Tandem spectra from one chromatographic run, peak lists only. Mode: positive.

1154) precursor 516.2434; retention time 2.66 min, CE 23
strong (>30%): 516.243
weak (<5%): 229.218 336.269 73.989 91.053 134.892

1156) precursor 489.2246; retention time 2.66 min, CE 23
strong (>30%): 418.995 395.374 98.876

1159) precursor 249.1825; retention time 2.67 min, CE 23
strong (>30%): 249.183
medium (5-30%): 228.968
weak (<5%): 196.245 90.995

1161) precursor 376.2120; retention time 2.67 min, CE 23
strong (>30%): 80.948 367.188 305.824 199.921 267.333

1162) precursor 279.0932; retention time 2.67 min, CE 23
strong (>30%): 279.093
medium (5-30%): 148.057 212.071 174.173
weak (<5%): 176.842

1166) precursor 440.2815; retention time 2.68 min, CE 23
strong (>30%): 311.129
medium (5-30%): 202.089 190.239 143.072 373.304

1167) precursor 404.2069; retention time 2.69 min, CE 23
strong (>30%): 128.148 275.997 129.845 95.113 131.902 98.936

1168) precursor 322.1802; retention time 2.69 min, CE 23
strong (>30%): 322.181
medium (5-30%): 294.186 148.942 66.006

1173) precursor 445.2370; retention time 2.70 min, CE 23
strong (>30%): 445.236
medium (5-30%): 202.066
weak (<5%): 107.930 88.036 442.332 62.047 93.999

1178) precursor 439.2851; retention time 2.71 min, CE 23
strong (>30%): 310.134 55.980 75.095 144.948 330.138

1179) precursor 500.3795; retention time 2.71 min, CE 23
strong (>30%): 269.267 57.893 63.892 160.843 142.174 205.802

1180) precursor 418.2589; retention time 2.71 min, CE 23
strong (>30%): 413.412 140.148 127.944 52.013 313.056

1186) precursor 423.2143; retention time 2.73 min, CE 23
strong (>30%): 423.213
medium (5-30%): 78.921 269.191 376.937 345.804 67.969

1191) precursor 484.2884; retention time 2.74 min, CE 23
strong (>30%): 337.128 71.950 149.830 439.413 252.916 291.277 141.865 432.728 98.085 145.058

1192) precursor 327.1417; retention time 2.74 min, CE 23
strong (>30%): 327.141
medium (5-30%): 228.963

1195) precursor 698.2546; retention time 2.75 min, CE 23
strong (>30%): 369.120 221.084 295.104 126.138 159.831 474.044 338.012 313.981 201.070 326.945

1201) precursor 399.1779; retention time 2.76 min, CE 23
strong (>30%): 399.177
weak (<5%): 202.066 228.966 324.741 201.914 171.190 54.930

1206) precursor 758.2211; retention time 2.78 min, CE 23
strong (>30%): 299.061 503.107 429.088 359.027 355.070 415.036 281.051
medium (5-30%): 221.085 80.948 239.095

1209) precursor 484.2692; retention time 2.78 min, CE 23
strong (>30%): 484.274 120.036 238.186 115.907 64.986 223.821 258.180 426.886 64.025

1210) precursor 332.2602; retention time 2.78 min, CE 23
strong (>30%): 114.072 81.938 322.881 153.842

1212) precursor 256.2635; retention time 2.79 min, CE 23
strong (>30%): 256.263

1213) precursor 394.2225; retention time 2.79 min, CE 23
strong (>30%): 225.112 202.090 228.968 107.955 144.819 83.009

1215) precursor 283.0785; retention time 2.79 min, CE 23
strong (>30%): 283.079
medium (5-30%): 174.096 152.163 143.875
weak (<5%): 124.868 262.778

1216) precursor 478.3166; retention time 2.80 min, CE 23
strong (>30%): 338.142 120.027 55.960 132.827 446.930

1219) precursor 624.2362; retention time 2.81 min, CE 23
strong (>30%): 228.964 543.456 428.854 200.864 105.079 488.151 295.794

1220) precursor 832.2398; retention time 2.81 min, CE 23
strong (>30%): 355.070 299.062
medium (5-30%): 429.090 415.036 359.029 202.089 239.096 281.052 228.971 221.085

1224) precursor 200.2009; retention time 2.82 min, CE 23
strong (>30%): 200.201
weak (<5%): 88.076

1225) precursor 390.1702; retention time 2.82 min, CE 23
strong (>30%): 202.089 228.968 66.987 291.271 95.971 52.914 122.867 117.096 119.970

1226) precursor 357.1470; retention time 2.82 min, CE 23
strong (>30%): 357.146
medium (5-30%): 202.090 55.084 202.832 89.003 102.142 271.977

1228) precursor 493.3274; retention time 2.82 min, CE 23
strong (>30%): 493.327
medium (5-30%): 395.441 376.247 305.195 116.070 151.848 101.106

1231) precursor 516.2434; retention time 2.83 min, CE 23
strong (>30%): 516.243
weak (<5%): 228.963 188.005 165.032 307.242 120.987 168.061 201.085 194.056 54.956

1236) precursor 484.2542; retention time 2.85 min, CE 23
strong (>30%): 202.077
medium (5-30%): 228.965 197.960 171.044 195.061 77.916 146.813 471.945

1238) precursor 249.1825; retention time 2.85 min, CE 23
strong (>30%): 249.183
medium (5-30%): 202.078
weak (<5%): 57.933 175.130 224.974 184.882 51.076

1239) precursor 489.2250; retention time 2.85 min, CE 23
strong (>30%): 489.222 202.077
medium (5-30%): 82.929 70.045

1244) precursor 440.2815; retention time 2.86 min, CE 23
strong (>30%): 202.078 311.129
medium (5-30%): 70.986 325.948 179.054 351.661 57.943

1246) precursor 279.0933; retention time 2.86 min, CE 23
strong (>30%): 279.093
medium (5-30%): 202.078 250.118
weak (<5%): 75.070 128.060

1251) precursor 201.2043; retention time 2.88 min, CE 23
strong (>30%): 201.204
weak (<5%): 99.996 157.816

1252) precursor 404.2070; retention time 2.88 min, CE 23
strong (>30%): 202.078
medium (5-30%): 130.156 176.103 203.082 159.103 376.016 354.879

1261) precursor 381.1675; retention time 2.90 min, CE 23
strong (>30%): 381.169
medium (5-30%): 140.646 228.971 130.786 89.934 159.287 71.389 175.575 50.401 76.272

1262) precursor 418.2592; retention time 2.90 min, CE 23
strong (>30%): 228.965 127.891 57.974 301.733 348.732 266.102

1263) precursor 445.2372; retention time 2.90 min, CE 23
strong (>30%): 445.235
medium (5-30%): 115.616 103.418 57.204 229.694 51.693 99.560 177.697 175.835 51.159

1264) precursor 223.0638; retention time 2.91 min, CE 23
strong (>30%): 223.063
medium (5-30%): 102.116 93.120 95.034

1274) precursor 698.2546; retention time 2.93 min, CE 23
strong (>30%): 239.095 295.104 320.708 353.990 272.137 245.030 370.065

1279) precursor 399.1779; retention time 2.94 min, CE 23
strong (>30%): 399.178
weak (<5%): 74.911 310.799 216.751 157.206 178.819

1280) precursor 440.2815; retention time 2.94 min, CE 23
strong (>30%): 228.969 424.366 131.863 74.072 272.853 148.874 61.976 55.054 260.952 74.033

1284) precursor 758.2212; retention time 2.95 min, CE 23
strong (>30%): 299.062 429.088 503.107 359.029 355.070 281.051 415.037
medium (5-30%): 221.085 295.103 239.095

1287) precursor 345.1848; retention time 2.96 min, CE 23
strong (>30%): 318.224 147.110 228.965 71.922 258.772 342.739 236.269

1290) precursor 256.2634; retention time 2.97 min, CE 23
strong (>30%): 256.263

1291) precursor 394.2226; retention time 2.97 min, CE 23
strong (>30%): 202.089 385.470 96.994 223.928 104.007

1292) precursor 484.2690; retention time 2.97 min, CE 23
strong (>30%): 484.275 131.447 205.655 330.733

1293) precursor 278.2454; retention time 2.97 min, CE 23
strong (>30%): 278.245 53.957 234.198 262.879 124.833

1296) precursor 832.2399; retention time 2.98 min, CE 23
strong (>30%): 355.070 299.062
medium (5-30%): 281.051 228.962 429.091 257.033 359.027 591.545 642.657 662.007

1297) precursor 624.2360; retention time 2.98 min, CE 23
strong (>30%): 181.922 308.322 124.840 106.071

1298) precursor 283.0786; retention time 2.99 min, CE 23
strong (>30%): 283.079
medium (5-30%): 202.090
weak (<5%): 58.919 159.101 216.881 235.923

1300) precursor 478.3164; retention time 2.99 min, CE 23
strong (>30%): 148.875 385.754 68.904 195.863 362.771 52.955

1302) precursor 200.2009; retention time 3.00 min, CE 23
strong (>30%): 200.201
weak (<5%): 88.076

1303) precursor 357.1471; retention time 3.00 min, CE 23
strong (>30%): 357.147
medium (5-30%): 228.970 158.918 53.914 138.167 294.347 114.986 203.071 108.096 132.914

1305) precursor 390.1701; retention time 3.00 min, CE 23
strong (>30%): 202.089 212.936 219.876 91.054 270.900 148.900

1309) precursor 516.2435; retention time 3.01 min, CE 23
strong (>30%): 516.243
weak (<5%): 59.917 395.686 356.942 59.010 389.159 85.938

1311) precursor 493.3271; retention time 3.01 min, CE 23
strong (>30%): 493.327
medium (5-30%): 376.248 448.102 184.073 340.058 178.848 353.651 91.043

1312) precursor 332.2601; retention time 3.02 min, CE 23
strong (>30%): 332.261 114.072 167.055 88.080

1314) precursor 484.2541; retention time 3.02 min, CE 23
strong (>30%): 124.969 72.047 66.948

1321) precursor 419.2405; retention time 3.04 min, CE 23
strong (>30%): 419.240
medium (5-30%): 53.028 172.871
weak (<5%): 62.034 80.084

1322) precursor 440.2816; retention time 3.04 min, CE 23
strong (>30%): 311.129 192.975 175.958 214.067 100.933 434.098

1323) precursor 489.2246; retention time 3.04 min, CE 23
strong (>30%): 489.224
medium (5-30%): 202.089 77.111 85.938 413.745 316.015

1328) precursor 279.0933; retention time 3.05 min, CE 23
strong (>30%): 279.093
medium (5-30%): 133.994 169.039
weak (<5%): 61.038

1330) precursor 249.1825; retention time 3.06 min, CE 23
strong (>30%): 249.184
medium (5-30%): 95.027 146.916 224.745 95.023

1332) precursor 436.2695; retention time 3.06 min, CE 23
strong (>30%): 254.769 111.862 365.997 100.111 202.052 54.076

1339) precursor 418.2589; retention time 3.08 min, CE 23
strong (>30%): 314.148 78.018 55.908 73.000 169.002 314.945

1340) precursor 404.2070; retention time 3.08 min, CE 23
strong (>30%): 202.089 300.135 228.969 277.833 351.704 150.972 72.948 303.687

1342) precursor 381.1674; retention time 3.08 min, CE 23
strong (>30%): 381.168
medium (5-30%): 95.805 142.225 151.288 67.812 170.627 61.616 58.729 52.163 174.427

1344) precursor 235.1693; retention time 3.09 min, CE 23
strong (>30%): 235.169
weak (<5%): 135.080

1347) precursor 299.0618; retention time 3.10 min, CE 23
strong (>30%): 299.061 225.128 280.047 122.852 121.833

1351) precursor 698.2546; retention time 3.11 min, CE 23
strong (>30%): 202.078
medium (5-30%): 80.948 398.655 327.036 117.999 271.184

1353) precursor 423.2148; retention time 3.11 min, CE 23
strong (>30%): 423.214 202.078
medium (5-30%): 228.965 203.083 51.920 180.902 311.857 213.186 283.171 184.843

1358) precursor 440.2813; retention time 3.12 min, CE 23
strong (>30%): 202.077
medium (5-30%): 135.839 85.997 395.833 56.998 253.841

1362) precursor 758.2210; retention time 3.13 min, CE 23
strong (>30%): 299.062 503.108 429.089 355.070 415.036 359.028 281.051 202.078
medium (5-30%): 239.095 221.085

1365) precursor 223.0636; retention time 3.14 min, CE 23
strong (>30%): 223.064 202.078
medium (5-30%): 141.021 71.876 57.971 90.127

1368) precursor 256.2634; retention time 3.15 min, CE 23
strong (>30%): 256.263

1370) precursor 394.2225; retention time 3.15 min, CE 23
strong (>30%): 202.089 228.972 228.959 74.944 206.178 80.948 375.801

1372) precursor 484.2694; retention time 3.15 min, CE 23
strong (>30%): 484.275 403.432 228.964 57.001 124.134 178.074 408.931 89.936 105.041 75.023

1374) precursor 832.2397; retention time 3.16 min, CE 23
strong (>30%): 355.070 299.061
medium (5-30%): 429.087 415.037 281.051 228.967 239.096 221.084 103.032 624.285

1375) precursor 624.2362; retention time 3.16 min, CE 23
strong (>30%): 202.089 322.817 170.130 459.114 192.984 67.915 141.135 150.183 128.930 160.966

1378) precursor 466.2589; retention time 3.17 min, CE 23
strong (>30%): 357.918 118.097 92.917 78.013

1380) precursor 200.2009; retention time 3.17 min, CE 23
strong (>30%): 200.201
weak (<5%): 88.076

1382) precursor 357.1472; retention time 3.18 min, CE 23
strong (>30%): 357.147
medium (5-30%): 228.959 335.708 150.076 184.991 273.168 265.828

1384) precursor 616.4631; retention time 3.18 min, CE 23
strong (>30%): 531.618 99.997 231.887 65.908 142.174 71.962 421.403 332.656 85.976 135.887

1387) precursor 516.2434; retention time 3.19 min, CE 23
strong (>30%): 516.243
weak (<5%): 228.966 379.730 279.734 80.947 230.818 230.951

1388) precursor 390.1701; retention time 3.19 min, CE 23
strong (>30%): 58.643 66.817 333.797 329.433 57.645 109.686 170.748 260.046 66.464

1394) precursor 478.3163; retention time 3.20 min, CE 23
strong (>30%): 129.733 118.710 110.158 86.316 50.866 428.103 64.177 81.827 91.004 64.622

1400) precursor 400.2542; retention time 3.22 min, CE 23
strong (>30%): 173.760 322.097 67.419 103.366 127.441 58.583 282.537 60.941 94.523

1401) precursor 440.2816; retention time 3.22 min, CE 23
strong (>30%): 311.130 219.253 61.059

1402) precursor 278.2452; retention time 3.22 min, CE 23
strong (>30%): 278.246 121.903 194.072 63.092 122.835

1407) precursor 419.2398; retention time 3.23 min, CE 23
strong (>30%): 419.241
medium (5-30%): 363.171 329.756 181.150 326.935 262.843

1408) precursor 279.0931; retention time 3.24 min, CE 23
strong (>30%): 279.093
weak (<5%): 174.104 140.066

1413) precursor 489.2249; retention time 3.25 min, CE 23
strong (>30%): 489.224
medium (5-30%): 214.901 132.166

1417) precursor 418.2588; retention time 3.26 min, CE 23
strong (>30%): 353.902 311.806 159.138 99.131 51.899 108.961 144.145 139.011 304.059

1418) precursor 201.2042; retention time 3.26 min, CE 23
strong (>30%): 201.204
weak (<5%): 169.953

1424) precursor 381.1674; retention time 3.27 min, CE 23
strong (>30%): 381.168
medium (5-30%): 202.089 53.909 100.067 80.915

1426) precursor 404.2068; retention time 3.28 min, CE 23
strong (>30%): 162.987 232.284 142.995 53.991 123.071

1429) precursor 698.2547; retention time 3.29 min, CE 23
strong (>30%): 676.560 95.955 337.356 105.139 246.906

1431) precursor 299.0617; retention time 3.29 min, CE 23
strong (>30%): 199.073 225.127 299.063 228.970 116.992
medium (5-30%): 82.912 108.972 126.832 63.073

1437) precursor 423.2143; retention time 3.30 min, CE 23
strong (>30%): 423.214
medium (5-30%): 136.157 228.963 183.142 124.145 389.950 272.122 380.303

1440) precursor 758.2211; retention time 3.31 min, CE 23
strong (>30%): 299.062 429.089 503.107 355.070 359.029 281.050
medium (5-30%): 415.038 239.096 341.019 221.085

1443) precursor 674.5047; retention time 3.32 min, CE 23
strong (>30%): 117.091 553.084 89.060 132.944 144.871 290.833 91.991

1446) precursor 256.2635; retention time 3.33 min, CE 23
strong (>30%): 256.263

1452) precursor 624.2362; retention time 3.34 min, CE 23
strong (>30%): 467.290 75.554 84.062 95.727 85.768 73.290 228.961 220.561

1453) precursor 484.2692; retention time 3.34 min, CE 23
strong (>30%): 484.275 228.964 323.919 167.120 110.862 90.869 452.019 235.173 391.308 246.925

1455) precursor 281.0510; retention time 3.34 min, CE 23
strong (>30%): 281.052
medium (5-30%): 155.967 63.082 64.994 75.989 71.061

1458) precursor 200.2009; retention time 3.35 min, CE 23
strong (>30%): 200.201

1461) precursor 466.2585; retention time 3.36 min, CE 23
strong (>30%): 204.798 295.021 72.923 72.910

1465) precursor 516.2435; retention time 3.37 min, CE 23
strong (>30%): 516.243
medium (5-30%): 202.078
weak (<5%): 228.963 331.183 135.843 113.866 118.847

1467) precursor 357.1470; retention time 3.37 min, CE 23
strong (>30%): 357.147 202.078
medium (5-30%): 73.047 347.821 187.817 185.803

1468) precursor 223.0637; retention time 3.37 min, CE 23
strong (>30%): 223.064 202.078 203.082
medium (5-30%): 135.106 209.012 173.168 114.041 195.106 197.193 83.867

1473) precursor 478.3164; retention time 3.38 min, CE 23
strong (>30%): 202.078
medium (5-30%): 228.967 60.040 434.046 409.738 185.834 64.960 160.821

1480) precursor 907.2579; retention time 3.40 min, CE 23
strong (>30%): 202.078 429.089
medium (5-30%): 355.070 211.830 571.743 147.923 593.597 106.036 748.601 746.898

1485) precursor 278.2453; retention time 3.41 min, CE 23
strong (>30%): 202.090 205.009 175.080 52.964

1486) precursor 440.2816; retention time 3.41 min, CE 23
strong (>30%): 311.130 418.073 262.249 190.086 251.138 203.978 90.111 220.946

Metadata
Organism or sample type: Homo sapiens
Acquired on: Thermo Orbitrap Exploris 240
Study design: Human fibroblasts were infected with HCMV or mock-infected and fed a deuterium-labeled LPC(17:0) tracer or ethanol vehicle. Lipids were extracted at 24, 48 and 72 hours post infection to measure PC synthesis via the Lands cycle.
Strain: HFF-hTERT fibroblasts
Treatment: HCMV infection (TB40/E-GFP)
Time: 72 hours post infection
Material: cultured fibroblast cells
Dataset: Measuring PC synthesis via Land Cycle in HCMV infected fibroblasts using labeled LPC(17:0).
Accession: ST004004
